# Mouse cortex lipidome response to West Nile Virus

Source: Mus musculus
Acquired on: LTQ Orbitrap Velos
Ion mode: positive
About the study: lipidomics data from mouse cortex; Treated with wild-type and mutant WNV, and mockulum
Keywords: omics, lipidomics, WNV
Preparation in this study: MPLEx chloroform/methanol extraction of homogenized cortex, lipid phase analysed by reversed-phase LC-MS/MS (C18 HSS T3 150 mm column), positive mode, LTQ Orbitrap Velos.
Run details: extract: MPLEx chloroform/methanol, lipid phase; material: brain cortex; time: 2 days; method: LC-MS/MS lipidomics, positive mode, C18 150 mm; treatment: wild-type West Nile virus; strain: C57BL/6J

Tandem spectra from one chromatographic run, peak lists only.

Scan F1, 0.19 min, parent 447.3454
85.120 97
141.004 640
148.988 124
288.287 122
289.094 999
307.209 399
401.693 59
403.678 56
430.166 67
431.092 398

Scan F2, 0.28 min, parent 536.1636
149.044 635
167.055 155
221.083 114
223.062 87
281.050 666
299.061 999
341.017 90
344.975 235
359.028 161
415.035 423

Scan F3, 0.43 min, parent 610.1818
149.045 171
221.084 290
239.095 135
281.051 152
285.009 305
299.061 176
355.069 999
400.983 118
415.036 95
418.992 72

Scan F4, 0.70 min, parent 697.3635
323.376 965
340.045 315
550.936 143
563.468 209
599.728 267
600.564 202
610.295 214
634.827 266
652.761 190
680.314 999

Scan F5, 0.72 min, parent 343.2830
101.084 152
119.116 315
231.211 808
243.070 478
266.778 123
298.344 323
299.348 245
300.944 174
324.925 999
325.900 188

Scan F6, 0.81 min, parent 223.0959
106.904 66
113.107 83
128.953 153
149.024 45
164.928 54
164.957 999
182.894 91
182.967 64
196.933 131
209.011 48

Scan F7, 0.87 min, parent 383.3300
128.972 128
204.186 121
247.267 134
259.077 115
284.887 107
323.003 174
338.700 421
347.116 102
365.151 999
365.909 188

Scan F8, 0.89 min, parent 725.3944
333.383 231
351.298 999
627.624 634
640.618 227
662.381 390
681.071 271
681.903 222
706.453 206
707.437 835
708.435 911

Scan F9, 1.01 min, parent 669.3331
295.256 311
484.397 274
528.906 161
606.261 210
607.211 128
624.724 129
625.966 107
646.825 109
650.797 394
652.081 999

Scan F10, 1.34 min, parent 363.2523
99.124 358
148.953 174
149.976 23
247.057 999
265.119 297
278.916 25
318.959 30
344.859 164
345.827 70

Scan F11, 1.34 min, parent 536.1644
149.044 777
167.055 224
221.084 157
223.063 90
225.042 102
281.051 874
299.061 999
344.975 371
359.028 158
415.035 198

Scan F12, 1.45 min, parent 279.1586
148.955 295
167.043 107
205.008 999
220.943 26
233.103 28
234.935 41
243.212 87
249.803 34
261.115 238
262.136 40

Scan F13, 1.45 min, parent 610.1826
149.045 159
221.084 302
239.094 108
281.050 152
285.009 289
299.061 176
355.069 999
400.984 78
415.036 88
418.994 72

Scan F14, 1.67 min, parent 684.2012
149.045 246
221.084 413
225.042 338
239.094 153
285.011 160
299.061 218
341.017 517
355.068 684
359.027 999
429.088 365

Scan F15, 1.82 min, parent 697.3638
340.051 141
512.463 90
599.654 266
616.713 147
635.986 91
651.299 140
652.643 226
675.367 76
679.462 398
680.425 999

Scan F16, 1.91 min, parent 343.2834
101.076 181
119.057 424
231.068 999
240.188 333
243.174 288
285.019 170
296.993 118
298.220 350
325.014 676
326.105 462

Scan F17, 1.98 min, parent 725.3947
340.100 222
351.319 999
533.507 177
540.475 189
586.227 190
627.552 351
680.979 395
693.607 205
707.504 619
708.518 437

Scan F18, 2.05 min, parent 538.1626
280.974 70
282.088 52
283.080 113
452.815 40
453.914 21
492.707 27
505.098 464
520.493 190
521.155 999
522.021 37

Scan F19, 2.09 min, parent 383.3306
203.215 139
213.197 196
231.201 156
247.240 362
267.229 177
285.038 211
338.796 398
347.802 137
365.162 999
366.120 210

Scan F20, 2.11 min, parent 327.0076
174.964 119
250.913 999
253.169 21
269.006 50
309.075 29

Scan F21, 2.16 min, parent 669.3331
340.024 380
484.518 762
570.807 436
583.732 439
592.742 530
617.036 377
624.634 475
650.908 872
651.820 739
652.501 999

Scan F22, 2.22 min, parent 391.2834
71.045 104
113.100 323
148.937 984
166.952 188
261.093 190
279.076 999

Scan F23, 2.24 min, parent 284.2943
178.133 72
186.216 126
200.171 77
222.944 166
239.148 594
243.065 99
248.253 254
249.308 497
252.106 139
267.316 999

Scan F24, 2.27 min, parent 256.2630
184.126 72
212.936 119
215.203 71
215.966 251
220.148 256
221.242 177
226.078 137
238.237 999
239.098 974
239.800 67

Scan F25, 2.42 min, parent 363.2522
99.060 279
148.976 198
247.051 999
260.936 21
264.996 254
318.677 34
344.908 189
346.070 22

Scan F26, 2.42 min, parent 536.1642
149.044 721
167.055 177
221.084 127
223.063 111
281.050 771
299.061 999
341.017 79
344.975 357
359.027 117
415.035 174

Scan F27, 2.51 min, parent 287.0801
177.110 999
187.084 31
222.955 23
224.901 30
231.154 32
269.262 179
270.172 25

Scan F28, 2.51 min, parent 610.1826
149.044 186
221.083 275
239.094 123
281.050 166
285.009 310
299.061 182
355.069 999
400.986 88
415.036 108
418.995 58

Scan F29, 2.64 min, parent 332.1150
124.830 44
146.133 41
189.981 78
220.752 58
230.942 50
248.201 116
282.303 43
290.247 999
310.286 51

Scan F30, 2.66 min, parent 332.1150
189.032 999
269.189 46
286.915 274
290.262 126
314.302 26
315.245 28

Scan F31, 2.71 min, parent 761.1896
184.083 457
281.018 118
283.055 156
475.143 137
506.208 179
617.323 279
618.246 999
662.734 113
716.431 114
743.622 256

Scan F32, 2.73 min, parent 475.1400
260.258 835
261.193 229
331.969 797
412.175 229
429.190 513
430.289 890
457.118 999
458.050 276
461.377 198
466.250 255

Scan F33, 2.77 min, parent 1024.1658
455.372 276
852.356 999
894.536 168
904.616 312
960.644 435
963.705 168
987.869 184
1005.824 521
1007.040 247
1011.678 649

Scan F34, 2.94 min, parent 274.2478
121.028 176
139.057 716
142.070 999
154.122 290
196.111 644
211.097 268
219.058 172
228.122 194
229.108 327
257.102 211

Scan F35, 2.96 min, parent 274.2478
166.963 80
213.109 164
214.976 175
225.190 85
238.148 85
242.087 190
245.119 149
256.183 999
257.079 409
258.205 194

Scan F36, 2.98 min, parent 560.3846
291.075 89
479.335 115
487.374 64
497.210 243
504.170 79
515.369 551
528.258 59
542.283 517
543.345 999
551.999 123

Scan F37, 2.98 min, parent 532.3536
319.109 149
375.171 999
431.233 251
487.295 31

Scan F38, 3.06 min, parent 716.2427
268.141 999
563.335 207
617.596 159
653.333 255
666.674 157
670.574 256
671.542 267
698.520 850
699.407 759
707.405 359

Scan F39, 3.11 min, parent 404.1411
232.214 147
250.275 291
269.101 270
323.136 151
331.252 149
341.231 702
358.287 168
368.161 149
386.238 999
387.312 641

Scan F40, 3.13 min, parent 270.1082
136.061 999
137.065 307
138.068 126
270.109 335

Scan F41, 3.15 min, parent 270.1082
135.933 999
136.990 558
137.977 283
252.178 54
253.132 47

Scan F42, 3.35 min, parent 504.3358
340.024 999
356.035 85
421.417 58
422.182 127
459.314 123
460.131 28
461.356 51
462.080 28
486.210 92
487.355 46

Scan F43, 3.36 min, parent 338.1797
191.953 999
221.261 91
223.080 317
250.237 717
255.938 271
257.062 377
279.162 224
296.139 536
321.186 387

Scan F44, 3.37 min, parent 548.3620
120.966 178
136.940 999
138.938 272
169.985 168
202.969 510
203.972 222
218.943 355
219.946 161
284.972 172
313.051 218

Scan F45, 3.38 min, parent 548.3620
382.976 115
383.919 218
449.013 111
449.975 420
465.050 223
465.971 999
466.931 60
503.393 134
504.058 88
531.373 60

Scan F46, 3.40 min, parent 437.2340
272.974 999
301.085 304
316.986 150
323.066 455
324.929 315
355.053 921
356.021 199
377.191 252
405.201 188
419.324 300

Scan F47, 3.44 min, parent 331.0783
166.929 182
227.079 199
249.105 411
252.985 430
255.075 158
263.924 141
271.038 999
277.092 162
312.991 864
314.293 306

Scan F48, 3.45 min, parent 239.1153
93.113 36
133.086 999
151.096 58
177.111 134
180.066 75
195.123 76
198.866 140
208.060 149
221.092 120
239.116 724

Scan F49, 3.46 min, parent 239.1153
89.027 248
133.005 999
151.110 110
177.040 274
195.081 113
221.103 281

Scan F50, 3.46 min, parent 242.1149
95.007 880
105.011 874
106.863 999
133.950 999

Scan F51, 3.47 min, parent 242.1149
112.073 202
128.105 111
161.059 237
186.156 101
196.113 286
197.145 310
210.071 631
214.190 278
224.118 999
225.066 685

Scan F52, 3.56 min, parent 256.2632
140.060 71
169.181 57
185.147 63
196.182 67
209.192 70
210.142 57
220.199 148
224.126 78
238.239 999
239.160 518

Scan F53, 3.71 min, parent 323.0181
131.042 64
176.091 46
191.181 64
208.892 61
210.925 313
212.998 199
236.204 36
293.270 47
305.053 741
323.015 999

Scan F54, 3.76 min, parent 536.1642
149.044 579
167.055 164
221.084 89
223.063 90
281.050 732
299.061 999
341.016 75
344.975 219
359.027 138
415.035 414

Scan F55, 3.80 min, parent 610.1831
149.044 194
221.084 299
239.094 141
281.050 171
285.008 319
299.060 202
355.069 999
400.982 93
415.035 87
418.992 69

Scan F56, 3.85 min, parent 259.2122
100.068 726
106.991 651
110.960 708
115.038 777
194.860 629
215.126 999
251.867 796

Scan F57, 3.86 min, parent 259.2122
171.008 211
175.037 398
199.147 559
201.136 447
202.254 259
214.072 226
217.158 255
227.079 257
241.165 999
242.097 410

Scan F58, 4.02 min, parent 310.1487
217.041 41
233.124 104
247.145 459
257.214 75
265.137 242
268.332 42
275.243 224
278.209 92
292.214 870
293.072 999

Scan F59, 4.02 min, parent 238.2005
125.015 555
128.106 57
152.026 86
163.031 64
179.062 599
189.046 59
207.057 885
220.088 999
220.132 49
221.165 46

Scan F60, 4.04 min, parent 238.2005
138.035 25
149.086 59
177.212 26
182.187 148
193.103 32
207.080 206
220.105 999

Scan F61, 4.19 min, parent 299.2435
199.061 999
214.215 44
239.132 70
241.130 238
243.195 59
253.213 54
263.191 92
267.210 161
281.121 728
282.205 881

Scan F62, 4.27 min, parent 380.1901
157.133 50
179.128 24
206.053 49
235.080 341
362.180 999
362.282 27

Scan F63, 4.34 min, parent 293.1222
123.156 64
136.963 335
159.898 61
193.052 903
202.170 80
239.230 63
257.216 91
258.259 115
275.226 999
276.216 475

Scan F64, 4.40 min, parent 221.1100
109.102 53
135.081 46
145.091 89
157.187 146
161.122 62
175.198 185
179.123 44
189.181 79
193.213 228
203.185 999

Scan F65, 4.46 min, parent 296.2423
181.083 36
199.787 32
233.172 55
243.092 39
250.289 46
251.165 690
261.260 180
264.268 55
278.124 476
279.272 999

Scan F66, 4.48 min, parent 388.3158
272.067 42
303.023 42
307.144 81
325.261 114
330.251 999
343.218 178
352.319 121
356.253 56
370.171 218
371.297 282

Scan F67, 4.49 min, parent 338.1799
168.038 122
170.096 35
208.069 112
225.096 92
234.085 35
250.118 20
251.112 999
278.111 28
320.269 21
338.178 87

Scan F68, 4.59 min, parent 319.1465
185.134 146
186.045 90
220.993 204
225.034 153
259.294 119
261.168 153
273.232 172
274.182 218
301.099 999
302.207 444

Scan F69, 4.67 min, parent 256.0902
193.144 32
197.094 41
206.996 129
211.019 224
220.095 54
224.854 179
237.122 216
238.047 999
239.129 94

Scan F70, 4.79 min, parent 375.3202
171.149 112
172.132 58
172.153 69
204.057 118
205.060 132
217.100 37
233.083 716
234.087 999
257.132 62
358.178 41

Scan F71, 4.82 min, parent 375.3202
172.082 999
212.144 273
233.157 75
234.082 81
257.075 85
294.308 731
312.207 587
330.235 165
357.247 273
358.273 75

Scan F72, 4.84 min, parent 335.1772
204.074 24
204.861 24
221.113 402
239.076 55
290.167 24
299.273 30
303.121 23
317.225 456
318.290 85
335.182 999

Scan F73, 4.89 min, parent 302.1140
102.092 927
159.080 999
166.833 531
221.106 800

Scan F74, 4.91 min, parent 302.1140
139.999 149
174.093 187
213.103 191
221.243 159
230.220 433
257.055 709
260.103 157
270.269 134
284.296 931
285.139 999

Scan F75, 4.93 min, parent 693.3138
221.036 999
508.336 58
550.489 52
578.456 57
632.977 49
648.146 94
649.076 52
657.428 49
675.068 332
676.531 240

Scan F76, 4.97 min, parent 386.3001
106.851 113
143.041 84
156.851 95
181.984 99
212.116 87
221.112 144
305.068 86
340.147 186
350.230 999
368.338 147

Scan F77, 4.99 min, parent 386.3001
249.910 155
305.271 136
323.176 350
328.252 317
339.176 143
340.312 167
341.276 675
350.283 503
368.200 999
369.227 304

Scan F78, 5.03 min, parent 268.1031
135.993 999
209.125 35
250.234 195
251.240 155

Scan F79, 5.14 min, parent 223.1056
90.037 7
92.033 14
106.904 7
164.957 111
177.046 8
182.968 6
205.041 6
206.154 5
223.105 999

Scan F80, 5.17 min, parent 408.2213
97.121 35
263.203 42
327.273 32
345.199 111
350.156 33
363.041 263
373.240 60
376.092 29
390.301 999
391.193 356

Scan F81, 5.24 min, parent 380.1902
158.980 70
274.166 38
275.058 999
280.296 43
334.140 56
335.247 170
348.347 29
361.286 75
362.231 325
363.228 208

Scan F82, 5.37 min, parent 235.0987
139.997 194
151.965 616
170.129 222
189.199 473
191.238 199
199.156 182
206.068 999
207.233 173
217.088 819
218.076 357

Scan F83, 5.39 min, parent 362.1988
157.050 63
159.163 54
206.062 118
209.075 24
223.148 44
279.080 999
299.243 23
317.290 53
344.179 53
345.138 994

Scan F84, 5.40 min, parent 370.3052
94.948 138
126.022 156
128.953 437
144.926 230
195.035 307
209.154 211
225.113 199
324.193 138
328.081 999
359.943 146

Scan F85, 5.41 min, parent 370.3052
270.155 109
307.174 338
310.034 103
312.069 183
325.295 999
328.233 155
335.322 155
338.252 166
352.230 499
353.216 563

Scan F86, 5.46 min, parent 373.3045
128.935 95
187.176 117
210.258 212
233.128 373
290.092 310
292.139 163
310.215 283
328.250 999
355.204 578
356.144 235

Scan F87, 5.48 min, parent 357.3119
115.067 168
133.059 107
245.122 406
276.264 341
294.215 999
312.322 370
321.194 180
325.330 171
339.177 557
340.224 461

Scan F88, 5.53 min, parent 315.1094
128.112 224
129.088 248
172.099 212
187.152 303
212.131 189
243.108 999
269.245 213
283.059 250
297.179 890
298.045 237

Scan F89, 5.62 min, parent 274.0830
159.108 39
161.168 84
196.145 124
200.960 87
203.059 56
216.904 101
239.049 164
241.136 69
256.117 45
257.157 999

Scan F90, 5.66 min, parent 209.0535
126.956 283
141.077 23
143.091 20
165.097 40
167.059 34
180.156 62
181.007 999
191.122 90

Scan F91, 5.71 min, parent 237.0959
96.081 42
116.968 178
134.978 22
142.023 13
154.023 78
170.096 13
195.036 373
208.069 87
219.094 15
237.096 999

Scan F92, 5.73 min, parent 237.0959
142.079 78
149.114 124
154.036 72
177.119 83
178.939 111
181.026 87
195.070 999
209.150 85
219.153 321
220.099 100

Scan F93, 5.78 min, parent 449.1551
223.113 134
225.020 85
319.225 163
364.149 137
367.261 121
389.141 103
393.121 835
404.349 106
431.130 999
432.255 255

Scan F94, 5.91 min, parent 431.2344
208.852 113
210.959 48
221.053 107
318.877 532
320.857 999
321.877 22
343.027 36
413.111 114
414.165 27

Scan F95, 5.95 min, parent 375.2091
172.044 83
181.092 83
221.183 264
222.091 72
258.105 92
292.270 375
309.352 82
339.366 87
357.107 999
358.112 370

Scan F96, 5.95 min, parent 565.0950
206.073 21
340.024 471
341.027 33
342.020 999
394.007 60
505.076 274

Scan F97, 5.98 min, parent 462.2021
113.058 432
128.953 999
206.070 317
211.900 258
288.743 266
298.820 310
329.685 286
351.723 297
404.190 439
445.345 362

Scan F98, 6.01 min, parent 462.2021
224.076 154
294.305 141
399.327 222
404.287 416
417.377 152
418.174 205
426.350 160
430.276 259
444.362 849
445.261 999

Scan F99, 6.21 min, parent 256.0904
111.083 23
179.014 72
181.082 38
200.080 274
201.127 96
208.080 31
209.026 495
210.073 35
237.075 58
238.078 999

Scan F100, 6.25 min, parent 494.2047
119.958 43
141.061 48
162.194 44
214.925 43
220.086 50
224.987 74
337.022 127
393.085 999
416.142 42
449.146 75
